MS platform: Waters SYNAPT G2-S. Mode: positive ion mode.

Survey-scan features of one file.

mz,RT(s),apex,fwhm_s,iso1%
280.0951,269,2.3e2,56,-
118.9679,269,1.7e2,33,-
131.9618,269,1.6e2,48,-
237.1096,273,8.8e2,20,-
187.1262,273,5.5e2,88,-
287.9183,273,5.4e2,125,-
217.8599,273,4.9e2,177,-
221.1153,273,4.3e2,73,-
245.0988,273,4.0e2,136,-
106.9925,273,2.6e2,60,-
193.9307,277,4.0e2,45,-
210.9414,277,4.0e2,84,-
165.9908,277,3.4e2,73,-
650.3931,277,3.1e2,32,-
252.8970,277,2.8e2,28,-
251.1233,277,2.3e2,25,-
188.9376,281,7.5e2,104,-
255.1198,281,7.0e2,28,-
657.3569,281,6.4e2,25,-
246.8931,281,5.8e2,45,-
116.9720,281,3.0e2,23,-
134.9416,281,2.4e2,41,-
177.1124,286,1.7e3,20,-
309.9363,286,1.6e3,226,-
149.9066,286,7.6e2,149,-
193.9168,286,7.5e2,230,-
247.8911,286,5.2e2,88,-
262.8590,286,4.4e2,89,-
173.9306,286,3.8e2,197,-
145.9544,286,3.2e2,129,-
152.9221,286,2.7e2,76,-
107.9598,286,2.7e2,36,-
172.1518,286,1.9e2,45,-
171.0632,286,1.7e2,36,-
227.8836,289,7.1e2,91,-
375.8491,289,4.0e2,51,-
219.9280,289,4.0e2,134,-
221.0755,289,3.8e2,36,-
178.1224,289,3.1e2,104,-
193.9394,289,2.9e2,45,-
240.8857,289,2.6e2,28,-
194.9454,289,2.5e2,33,-
261.1096,289,2.3e2,40,-
227.9387,289,1.8e2,40,-
103.9558,293,7.6e2,157,-
266.9154,293,5.0e2,71,-
207.9851,293,4.5e2,108,-
242.8940,293,3.3e2,32,-
165.9223,293,2.9e2,51,-
248.9029,293,2.7e2,36,-
286.9204,297,1.4e3,209,-
197.9117,297,7.3e2,33,-
177.1272,297,7.3e2,40,-
150.9144,297,5.7e2,88,-
263.9022,297,5.5e2,28,-
301.1379,297,3.6e2,53,-
189.9434,297,3.2e2,25,-
246.8603,297,2.9e2,40,-
193.9478,297,2.6e2,60,-
152.9794,297,2.3e2,32,-
124.9560,301,6.8e2,76,-
179.9903,301,6.7e2,45,-
201.8870,301,5.2e2,88,-
226.9525,301,4.1e2,28,-
201.0752,301,3.9e2,73,-
185.9275,301,3.6e2,61,-
195.9276,301,2.7e2,36,-
169.9326,301,2.6e2,43,-
111.9685,306,9.8e2,279,-
214.9171,306,7.4e2,169,-
205.0596,306,5.5e2,23,-
255.8786,306,4.5e2,141,-
246.8939,309,6.3e2,64,-
159.9585,309,4.7e2,45,-
182.9332,309,3.0e2,36,-
267.8756,309,1.5e2,28,-
117.9350,314,1.5e3,270,-
116.9747,314,9.5e2,40,-
269.9162,314,8.3e2,28,-
237.9345,314,7.3e2,56,-
207.0992,314,5.6e2,28,-
104.0089,314,4.4e2,40,-
230.8896,314,3.9e2,52,-
122.9654,314,2.9e2,32,-
317.8513,314,2.9e2,23,-
219.8987,314,2.4e2,33,-
253.1389,314,2.3e2,32,-
335.8632,314,1.9e2,51,-
613.3360,317,8.6e2,12,-
161.0965,317,7.6e2,32,-
133.0641,317,5.2e2,41,-
415.2658,317,4.9e2,16,-
196.8864,317,4.8e2,157,-
251.8989,317,4.2e2,41,-
220.9304,317,3.4e2,51,-
149.0231,317,3.2e2,65,-
185.8846,317,3.2e2,28,-
189.9454,317,3.0e2,36,-
335.1232,317,2.9e2,33,-
261.1062,317,2.5e2,20,-
329.8459,317,2.5e2,36,-
290.8580,321,1.6e3,182,-
142.9664,321,1.4e3,202,-
209.9398,321,1.0e3,109,-
108.9614,321,7.3e2,36,-
193.1308,321,6.2e2,56,-
114.9636,321,6.2e2,121,-
834.4815,321,5.1e2,23,-
156.9616,321,3.2e2,25,-
149.9530,321,2.8e2,64,-
243.1188,321,2.6e2,32,-
210.9297,321,2.6e2,32,-
297.8754,321,1.8e2,28,-
110.9764,321,1.7e2,40,-
307.8601,325,7.2e2,101,-
251.9042,325,4.2e2,40,-
647.6738,325,2.8e2,23,-
190.9537,325,2.3e2,20,-
110.9609,325,1.8e2,20,-
301.1432,325,1.8e2,36,-
159.1163,325,1.7e2,49,-
458.9012,329,6.6e2,36,-
142.9885,329,6.2e2,25,-
109.9695,329,5.8e2,129,-
143.9810,329,5.3e2,97,-
282.2217,329,4.3e2,48,-
217.8854,334,3.8e2,68,-
367.8299,334,3.3e2,36,-
435.2179,337,9.0e2,16,-
220.1114,337,5.2e2,36,-
261.1292,337,5.0e2,41,-
130.0084,337,3.2e2,25,-
196.9122,342,8.7e2,287,-
135.9923,342,7.4e2,61,-
138.9644,342,5.9e2,20,-
197.9081,342,4.9e2,45,-
105.9632,342,4.1e2,28,-
275.8871,342,3.1e2,28,-
714.6969,345,1.7e3,12,-
647.8382,345,1.3e3,23,-
213.8891,345,7.9e2,101,-
653.3314,345,7.0e2,20,-
222.9592,349,9.0e2,96,-
199.1820,349,6.2e2,25,-
159.9559,349,5.6e2,16,-
242.8896,349,5.5e2,61,-
133.9748,349,3.8e2,20,-
291.8645,349,3.3e2,40,-
104.9545,349,2.8e2,108,-
125.9715,354,3.2e2,52,-
140.9942,357,8.4e2,33,-
243.8828,357,6.7e2,101,-
174.1275,357,5.6e2,33,-
232.1294,362,1.1e3,45,-
611.3201,362,9.7e2,12,-
241.8840,362,8.8e2,134,-
177.1124,365,1.1e3,13,-
133.0860,370,1.6e3,17,-
745.4162,370,1.4e3,25,-
221.1384,370,1.1e3,34,-
462.3918,383,1.6e3,22,-
293.1721,395,1.5e3,42,-
239.0885,395,9.6e2,43,-
367.0213,400,1.1e3,26,-
273.1659,400,7.9e2,42,-
313.1611,403,1.4e3,38,-
785.6501,407,1.2e3,80,-
760.5794,407,1.1e3,25,-
140.9943,407,1.0e3,38,-
268.9093,416,1.2e3,17,-
197.9160,416,9.4e2,29,-
243.8834,421,1.2e3,17,-
111.9682,421,8.5e2,21,-
291.1561,424,1.8e3,75,-
279.6116,433,1.3e3,30,-
516.1828,433,1.3e3,21,-
534.1921,433,1.3e3,30,-
363.1760,433,1.1e3,42,-
233.1152,433,7.6e2,33,-
181.1015,436,1.8e3,30,-
217.1581,436,1.8e3,42,-
168.0805,436,1.8e3,25,-
518.2211,436,1.8e3,21,-
203.1432,436,1.8e3,30,-
235.1689,436,1.8e3,38,-
237.1638,436,1.7e3,38,-
156.0932,436,1.6e3,30,-
215.1429,436,1.5e3,33,-
293.2251,436,1.5e3,21,-
255.1741,436,1.5e3,25,-
195.1168,436,1.5e3,37,-
271.2050,436,1.2e3,62,-
275.2001,436,1.2e3,42,-
175.1109,436,1.0e3,42,-
301.0742,441,9.7e2,76,-
253.1945,445,1.8e3,38,-
628.2480,445,1.8e3,21,-
613.2419,445,1.7e3,30,-
249.1458,445,1.4e3,43,-
275.1258,445,1.4e3,54,-
282.1072,445,1.3e3,26,-
309.2025,445,1.3e3,38,-
307.1877,445,1.3e3,42,-
368.1879,445,1.1e3,26,-
278.6127,445,1.1e3,26,-
293.1382,445,1.0e3,50,-
580.2005,445,9.2e2,21,-
399.1776,445,8.7e2,50,-
563.7318,445,7.0e2,21,-
275.1625,450,1.8e3,67,-
167.0857,450,1.7e3,25,-
562.1895,450,1.6e3,21,-
178.0782,450,1.6e3,25,-
295.2049,450,1.5e3,25,-
107.0858,450,1.5e3,42,-
219.1375,450,1.5e3,38,-
243.1740,450,1.4e3,30,-
215.1796,450,1.4e3,33,-
273.1457,450,1.4e3,26,-
352.1554,450,1.3e3,30,-
622.2286,450,1.3e3,25,-
268.6025,450,1.2e3,33,-
237.1477,450,1.2e3,42,-
615.2380,450,1.1e3,30,-
137.9645,450,9.3e2,62,-
101.9643,450,8.8e2,62,-
417.1858,454,1.8e3,45,-
377.1942,454,1.7e3,21,-
660.1850,454,1.5e3,30,-
640.2023,454,1.5e3,30,-
359.1826,454,1.5e3,55,-
305.1708,454,1.5e3,51,-
319.1883,454,1.4e3,33,-
277.1776,454,1.1e3,33,-
345.1659,454,8.5e2,21,-
140.9958,459,1.2e3,26,-
542.2491,459,1.1e3,42,-
184.8851,462,1.5e3,223,-
197.9166,462,6.8e2,24,-
350.2531,466,1.8e3,21,-
241.8840,466,1.4e3,117,-
213.8890,466,1.0e3,92,-
216.8887,466,7.0e2,29,-
273.1676,466,6.2e2,21,-
331.1878,471,1.5e3,88,-
289.2150,474,1.0e3,24,-
122.9640,474,8.7e2,41,-
768.5476,474,7.2e2,25,-
111.9685,474,5.2e2,33,-
493.2903,479,1.7e3,34,-
217.8850,479,1.7e3,50,-
347.1831,479,1.2e3,74,-
199.1804,479,1.2e3,126,-
787.6023,479,1.1e3,38,-
101.9575,479,1.0e3,38,-
365.1943,479,9.4e2,41,-
219.1735,479,5.3e2,34,-
361.1608,483,1.7e3,16,-
257.1889,483,1.3e3,21,-
835.6601,483,1.1e3,45,-
112.9669,483,1.1e3,109,-
810.5960,483,8.8e2,24,-
643.2825,483,7.4e2,29,-
116.9720,488,9.6e2,62,-
235.1660,488,9.1e2,29,-
125.9719,488,8.6e2,38,-
119.9569,488,8.4e2,41,-
555.2879,488,7.7e2,29,-
399.1719,488,7.1e2,38,-
116.9622,488,5.8e2,36,-
443.2017,491,1.0e3,24,-
177.1635,491,9.4e2,54,-
251.1625,491,7.0e2,29,-
125.9644,491,6.9e2,34,-
256.9152,491,6.9e2,45,-
157.0840,491,5.8e2,33,-
143.9590,495,1.4e3,130,-
436.3431,495,1.3e3,21,-
341.2662,495,1.0e3,21,-
802.6845,495,8.3e2,34,-
343.1891,495,8.2e2,21,-
138.9805,495,8.1e2,41,-
239.0890,495,8.1e2,50,-
305.2079,495,7.5e2,29,-
108.9618,495,5.8e2,45,-
244.8841,495,5.6e2,16,-
143.9813,500,1.6e3,101,-
379.2105,500,1.2e3,42,-
575.1930,500,1.1e3,24,-
247.1686,500,8.8e2,29,-
809.6465,500,8.1e2,45,-
104.9541,500,7.8e2,29,-
231.1360,500,7.8e2,45,-
167.9868,504,1.5e3,85,-
205.5470,512,1.5e3,25,-
133.9747,521,1.4e3,93,-
142.9855,521,1.3e3,85,-
482.2921,521,1.3e3,73,-
556.2203,521,1.3e3,51,-
335.2194,530,1.8e3,17,-
245.8799,530,1.4e3,96,-
109.1010,534,1.6e3,60,-
263.2363,534,1.6e3,30,-
123.1170,534,1.1e3,84,-
341.2076,539,1.5e3,34,-
319.2242,547,1.8e3,51,-
177.1125,547,1.6e3,26,-
744.5501,555,1.7e3,51,-
768.5500,560,1.5e3,47,-
773.6479,564,1.5e3,30,-
544.2656,569,1.8e3,60,-
786.5005,569,1.6e3,26,-
705.5792,577,1.7e3,38,-
635.2796,577,1.5e3,54,-
782.6033,581,1.6e3,35,-
383.3299,581,1.6e3,33,-
663.3328,581,1.3e3,67,-
825.6183,585,1.8e3,42,-
786.6120,585,1.6e3,30,-
360.2429,585,1.5e3,87,-
727.5612,585,1.5e3,59,-
591.2540,590,1.8e3,54,-
772.6092,590,1.8e3,26,-
757.5927,590,1.7e3,21,-
301.0748,590,1.6e3,83,-
731.5264,590,1.6e3,66,-
337.1045,590,1.5e3,42,-
236.1677,590,1.3e3,54,-
787.5851,590,1.3e3,42,-
753.5695,590,1.2e3,25,-
743.5814,593,1.8e3,29,-
758.5792,593,1.8e3,42,-
136.0216,598,1.5e3,122,-
273.0939,602,1.7e3,98,-
257.1359,602,1.6e3,74,-
712.5881,602,1.3e3,34,-
799.5878,602,1.2e3,20,-
662.4341,607,1.8e3,20,-
123.0919,607,1.8e3,172,-
271.1506,607,9.2e2,131,-
271.1874,607,7.6e2,102,-
825.5986,610,1.5e3,37,-
723.6420,610,1.5e3,41,-
213.1099,610,1.4e3,172,-
710.6395,610,9.7e2,16,-
245.0993,610,9.4e2,78,-
326.3770,610,8.8e2,57,-
233.0782,610,8.5e2,146,-
781.5808,614,1.6e3,17,-
176.1185,614,1.5e3,42,-
405.1718,614,9.3e2,61,-
157.0838,614,8.1e2,54,-
757.5183,618,1.5e3,70,-
672.5747,618,1.3e3,37,-
688.5324,618,1.2e3,32,-
758.5982,618,1.2e3,44,-
727.5889,618,1.1e3,37,-
165.1136,618,8.2e2,94,-
735.5333,622,1.4e3,41,-
820.5052,622,9.0e2,37,-
750.6706,627,1.4e3,62,-
737.5514,627,1.0e3,34,-
109.0763,627,9.4e2,150,-
138.1027,630,1.2e3,163,-
696.5695,630,9.3e2,22,-
695.5707,639,1.2e3,24,-
158.9643,639,7.7e2,57,-
701.5519,642,1.5e3,25,-
604.5980,642,1.5e3,24,-
673.5852,642,1.3e3,17,-
148.0870,642,1.2e3,106,-
753.5841,642,1.2e3,98,-
748.6184,642,1.1e3,86,-
591.3867,642,9.5e2,24,-
644.5909,642,9.1e2,24,-
782.6556,642,9.1e2,24,-
152.1181,642,8.6e2,166,-
715.5538,642,8.0e2,32,-
796.5193,647,1.4e3,25,-
702.5327,647,1.1e3,33,-
163.0981,647,8.3e2,139,-
177.1127,647,6.6e2,15,-
368.4232,647,6.6e2,119,-
687.5556,651,1.4e3,74,-
673.5518,651,1.1e3,20,-
705.5822,651,7.5e2,49,-
709.6300,655,1.5e3,62,-
201.0729,655,1.1e3,77,-
760.5925,655,9.0e2,32,-
149.0824,659,6.5e2,33,-
824.5129,664,1.8e3,32,-
269.2253,664,5.7e2,29,-
227.1252,664,5.1e2,85,-
766.6623,667,9.1e2,69,-
799.6683,667,5.3e2,29,-
125.1074,671,1.6e3,111,-
743.5136,671,7.8e2,52,-
775.5546,676,1.6e3,37,-
383.3299,679,1.2e3,32,-
759.5822,679,1.1e3,49,69
